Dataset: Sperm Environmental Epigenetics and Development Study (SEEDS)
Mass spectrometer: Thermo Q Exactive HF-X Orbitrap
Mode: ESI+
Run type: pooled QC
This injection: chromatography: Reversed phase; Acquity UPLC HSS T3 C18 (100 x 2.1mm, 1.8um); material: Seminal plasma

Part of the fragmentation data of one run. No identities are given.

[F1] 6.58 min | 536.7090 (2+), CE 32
|mass|RA|
|:-:|:-:|
|84.044|23|
|110.071|43|
|120.081|18|
|136.075|5|
|195.082|7|
|256.145|7|
|412.143|13|
|416.671|20|
|417.174|5|
|492.184|6|
|492.679|11|
|501.190|6|
|528.195|6|
|536.709|100|
|549.203|12|
|675.647|5|
|735.287|6|
|832.336|5|

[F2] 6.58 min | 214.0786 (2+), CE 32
|mass|RA|
|:-:|:-:|
|55.935|9|
|84.044|36|
|85.028|7|
|86.032|6|
|86.097|7|
|168.925|10|
|183.912|100|
|185.928|14|
|186.935|12|
|199.942|9|
|201.923|41|
|203.939|13|
|205.074|29|
|205.576|8|
|214.078|16|
|217.954|9|
|219.933|6|
|299.098|6|

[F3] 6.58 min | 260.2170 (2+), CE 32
|mass|RA|
|:-:|:-:|
|58.065|40|
|83.085|20|
|84.080|31|
|112.112|67|
|173.131|20|
|183.913|38|
|185.928|28|
|201.659|100|
|202.161|27|
|203.938|31|
|210.173|47|
|213.962|38|
|227.938|30|
|231.969|22|
|242.152|40|
|243.134|23|
|251.704|77|
|252.206|24|

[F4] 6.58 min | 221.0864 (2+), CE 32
|mass|RA|
|:-:|:-:|
|84.045|89|
|86.097|19|
|102.055|9|
|168.566|9|
|177.571|10|
|191.076|15|
|191.568|8|
|200.081|7|
|205.074|100|
|205.572|21|
|214.079|44|
|214.581|9|
|271.095|11|
|281.080|10|
|298.108|11|
|299.091|22|
|316.118|11|
|326.101|9|

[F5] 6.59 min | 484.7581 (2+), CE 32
|mass|RA|
|:-:|:-:|
|70.065|12|
|84.044|24|
|84.081|29|
|87.055|13|
|88.040|18|
|110.072|41|
|120.081|37|
|129.102|34|
|136.077|12|
|209.091|15|
|423.725|19|
|442.270|10|
|458.226|11|
|467.242|28|
|475.753|100|
|476.253|51|
|484.757|28|
|708.352|16|

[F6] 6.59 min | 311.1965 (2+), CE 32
|mass|RA|
|:-:|:-:|
|60.273|13|
|84.044|44|
|110.071|20|
|120.080|15|
|204.561|21|
|208.881|15|
|256.187|42|
|256.688|19|
|260.076|100|
|261.045|18|
|265.192|52|
|274.073|16|
|279.189|27|
|279.684|15|
|287.686|14|
|288.194|98|
|288.695|41|
|296.915|36|

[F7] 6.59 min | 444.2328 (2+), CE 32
|mass|RA|
|:-:|:-:|
|70.065|18|
|72.080|21|
|75.556|10|
|84.044|27|
|84.080|17|
|86.096|100|
|88.039|12|
|103.709|11|
|110.072|77|
|129.103|11|
|132.101|31|
|154.777|10|
|201.127|26|
|203.394|10|
|213.100|14|
|328.203|20|
|643.279|47|
|756.359|16|

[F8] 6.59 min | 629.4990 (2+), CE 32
|mass|RA|
|:-:|:-:|
|101.071|34|
|110.072|100|
|121.029|12|
|126.055|26|
|129.103|29|
|132.102|22|
|136.076|15|
|138.055|25|
|144.066|25|
|186.078|23|
|201.124|61|
|204.087|17|
|274.092|22|
|292.106|11|
|541.601|11|
|624.820|21|
|625.318|12|
|829.423|13|

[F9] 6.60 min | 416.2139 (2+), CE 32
|mass|RA|
|:-:|:-:|
|72.081|55|
|110.072|5|
|115.086|3|
|141.102|9|
|169.097|5|
|170.081|6|
|187.108|100|
|188.111|6|
|215.102|28|
|239.150|7|
|274.188|14|
|287.135|7|
|309.164|3|
|403.231|42|
|404.231|4|
|518.257|18|
|617.325|29|
|618.326|5|

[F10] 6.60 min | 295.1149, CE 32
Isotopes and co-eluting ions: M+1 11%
|mass|RA|
|:-:|:-:|
|150.078|100|
|295.113|6|

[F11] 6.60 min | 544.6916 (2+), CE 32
|mass|RA|
|:-:|:-:|
|84.044|28|
|86.096|30|
|102.055|14|
|110.072|24|
|129.102|12|
|136.076|29|
|235.145|15|
|300.106|9|
|387.628|8|
|424.652|12|
|429.147|13|
|443.142|13|
|464.666|9|
|500.661|27|
|501.160|11|
|509.172|26|
|509.674|11|
|544.691|100|

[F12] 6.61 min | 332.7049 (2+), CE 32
|mass|RA|
|:-:|:-:|
|70.065|15|
|81.070|13|
|110.071|19|
|112.087|12|
|119.085|14|
|156.077|18|
|175.119|49|
|189.112|13|
|293.669|13|
|294.170|26|
|305.690|19|
|312.178|100|
|313.180|12|
|314.694|96|
|315.193|38|
|323.700|56|
|324.201|25|
|338.195|18|

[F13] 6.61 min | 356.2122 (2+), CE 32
|mass|RA|
|:-:|:-:|
|56.050|24|
|74.060|100|
|84.044|71|
|102.055|11|
|120.081|21|
|140.072|13|
|185.092|11|
|203.103|48|
|231.095|14|
|316.678|11|
|334.238|11|
|347.210|10|
|436.307|30|
|481.326|90|
|482.326|18|
|592.362|17|
|610.371|58|
|611.369|23|

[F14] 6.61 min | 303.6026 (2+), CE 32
|mass|RA|
|:-:|:-:|
|84.044|7|
|85.029|9|
|99.081|6|
|121.040|6|
|196.573|41|
|197.076|9|
|210.571|40|
|219.578|10|
|248.086|16|
|248.589|5|
|252.090|45|
|252.592|11|
|266.087|46|
|266.588|9|
|270.921|6|
|275.094|10|
|288.936|6|
|303.603|100|

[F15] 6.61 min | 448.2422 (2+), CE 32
|mass|RA|
|:-:|:-:|
|70.065|11|
|72.081|12|
|84.045|24|
|84.081|26|
|86.096|52|
|88.039|18|
|89.027|9|
|110.071|100|
|129.102|22|
|134.045|9|
|136.076|34|
|195.088|15|
|201.123|25|
|272.126|9|
|272.631|14|
|284.589|9|
|439.235|23|
|448.240|49|

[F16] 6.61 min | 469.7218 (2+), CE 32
|mass|RA|
|:-:|:-:|
|84.044|58|
|86.097|14|
|102.055|29|
|106.051|17|
|110.071|100|
|195.081|11|
|201.127|17|
|227.141|24|
|297.184|48|
|315.195|74|
|333.205|32|
|378.142|23|
|424.262|14|
|442.706|13|
|451.720|16|
|465.177|12|
|570.220|54|
|571.212|12|

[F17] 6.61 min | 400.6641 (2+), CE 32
|mass|RA|
|:-:|:-:|
|69.070|8|
|86.097|100|
|87.100|3|
|110.071|34|
|159.092|4|
|164.082|3|
|188.071|4|
|203.103|2|
|253.093|11|
|271.104|3|
|340.125|4|
|368.119|8|
|400.663|6|
|457.185|3|
|483.146|8|
|569.356|3|
|687.234|13|
|688.238|4|

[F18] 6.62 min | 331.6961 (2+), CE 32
|mass|RA|
|:-:|:-:|
|52.531|34|
|70.066|65|
|72.081|84|
|73.552|33|
|82.007|34|
|85.028|46|
|86.097|44|
|100.947|37|
|110.071|84|
|119.343|34|
|182.591|100|
|262.972|35|
|299.094|80|
|302.804|53|
|322.685|50|

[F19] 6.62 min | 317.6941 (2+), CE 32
|mass|RA|
|:-:|:-:|
|70.793|15|
|85.028|16|
|90.817|16|
|110.071|100|
|129.101|21|
|143.190|15|
|156.077|37|
|188.070|18|
|199.134|24|
|266.160|30|
|284.172|71|
|303.081|18|
|308.687|22|
|315.198|28|

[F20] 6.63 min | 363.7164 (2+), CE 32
|mass|RA|
|:-:|:-:|
|70.065|42|
|84.081|16|
|86.096|32|
|87.055|44|
|112.086|13|
|116.070|100|
|132.078|42|
|226.085|19|
|239.151|19|
|243.110|17|
|263.104|15|
|297.691|20|
|319.238|16|
|346.199|34|
|346.693|33|
|385.256|55|
|484.321|55|
|485.321|14|

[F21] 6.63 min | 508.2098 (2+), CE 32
|mass|RA|
|:-:|:-:|
|74.060|7|
|86.096|23|
|88.039|10|
|102.055|7|
|110.071|29|
|120.066|27|
|130.066|18|
|141.102|8|
|156.102|12|
|159.092|9|
|201.123|100|
|202.126|7|
|229.118|12|
|253.094|16|
|482.162|11|
|668.243|6|
|787.302|15|
|788.298|5|

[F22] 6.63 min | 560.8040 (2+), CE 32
|mass|RA|
|:-:|:-:|
|84.044|15|
|84.081|16|
|86.096|86|
|129.102|41|
|136.076|34|
|147.076|13|
|185.165|22|
|197.129|21|
|215.139|100|
|225.125|16|
|226.120|21|
|243.135|75|
|338.208|21|
|356.218|24|
|389.209|17|
|503.255|18|
|666.321|46|
|765.389|19|

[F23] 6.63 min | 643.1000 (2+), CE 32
|mass|RA|
|:-:|:-:|
|101.071|20|
|110.072|100|
|129.102|32|
|130.050|39|
|136.076|11|
|147.076|37|
|201.123|96|
|229.119|14|
|630.325|10|
|634.332|13|
|634.588|13|
|634.832|10|
|769.738|10|
|802.424|14|
|802.762|23|
|803.101|15|
|808.769|12|
|809.102|10|

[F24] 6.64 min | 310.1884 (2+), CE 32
|mass|RA|
|:-:|:-:|
|69.070|9|
|110.071|19|
|156.077|5|
|212.141|4|
|216.095|4|
|221.146|4|
|255.177|24|
|255.676|5|
|264.185|29|
|264.684|5|
|278.181|22|
|278.680|13|
|287.186|74|
|287.686|19|
|301.187|9|
|310.191|100|
|332.226|5|
|486.116|4|

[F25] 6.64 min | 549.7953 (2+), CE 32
|mass|RA|
|:-:|:-:|
|84.045|35|
|84.081|39|
|86.096|100|
|101.071|21|
|110.072|76|
|129.102|39|
|136.075|24|
|147.076|13|
|173.129|14|
|187.145|25|
|201.124|18|
|532.271|14|
|540.792|64|
|541.283|35|
|549.799|48|
|622.643|19|
|622.969|17|
|628.641|13|

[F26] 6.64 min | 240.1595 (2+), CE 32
|mass|RA|
|:-:|:-:|
|59.351|28|
|81.070|71|
|84.044|89|
|84.081|55|
|86.098|24|
|100.076|27|
|129.065|57|
|165.186|25|
|166.530|24|
|181.918|92|
|199.928|37|
|222.151|53|
|226.045|100|
|227.023|69|
|229.001|77|
|242.039|40|
|243.019|34|
|363.239|28|

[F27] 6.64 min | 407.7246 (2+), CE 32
|mass|RA|
|:-:|:-:|
|70.065|100|
|86.096|24|
|88.039|45|
|108.978|11|
|110.071|16|
|112.087|17|
|133.061|74|
|203.103|97|
|239.151|16|
|244.094|47|
|256.176|15|
|381.087|21|
|390.205|12|
|472.282|20|
|499.252|13|
|571.352|50|
|600.503|11|
|612.339|20|

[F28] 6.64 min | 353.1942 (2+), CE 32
|mass|RA|
|:-:|:-:|
|50.917|54|
|214.217|58|
|216.742|61|
|287.184|100|
|408.430|66|

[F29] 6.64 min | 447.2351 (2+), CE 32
|mass|RA|
|:-:|:-:|
|72.081|40|
|81.210|22|
|84.080|45|
|86.096|35|
|100.945|26|
|110.072|97|
|129.102|33|
|438.711|31|
|447.230|100|

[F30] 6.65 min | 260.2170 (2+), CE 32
|mass|RA|
|:-:|:-:|
|60.081|10|
|71.086|1|
|85.029|100|
|99.081|5|
|144.102|3|
|201.112|25|
|201.660|1|
